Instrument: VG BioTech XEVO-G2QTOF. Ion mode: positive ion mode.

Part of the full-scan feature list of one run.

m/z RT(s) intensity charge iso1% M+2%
499.199 254 2.1e2 - - -
145.049 254 1.9e2 - - -
161.130 254 1.8e2 - - -
473.202 254 1.4e2 - - -
371.222 254 1.2e2 - - -
1191.267 255 4.3e2 - - -
706.219 255 4.2e2 - - -
953.805 255 3.3e2 - - -
852.282 255 2.6e2 1 48 -
545.213 255 2.6e2 - - -
953.628 255 2.6e2 - - -
666.176 255 2.4e2 - - -
581.231 255 1.6e2 - - -
471.205 255 1.3e2 - - -
393.184 256 2.1e2 - - -
793.331 256 2.6e2 - - -
197.118 256 2.2e2 - - -
207.139 256 2.1e2 - - -
672.257 256 1.8e2 - - -
158.002 256 1.3e2 - - -
794.344 257 4.7e2 3 76 -
236.142 257 4.5e2 - - -
147.044 257 2.9e2 - - -
520.261 257 2.7e2 - - -
217.160 257 2.5e2 - - -
201.159 257 2.2e2 - - -
562.216 257 1.7e2 - - -
109.100 257 1.6e2 - - -
155.108 257 1.2e2 - - -
664.218 257 4.8e2 - - -
172.134 257 4.1e2 - - -
510.193 257 3.3e2 - - -
123.115 257 1.4e2 - - -
147.928 257 1.1e2 - - -
172.129 259 4.1e2 - - -
141.091 259 2.7e2 - - -
493.196 259 2.2e2 - - -
512.183 259 1.8e2 - - -
123.080 259 1.4e2 - - -
837.263 259 1.4e2 - - -
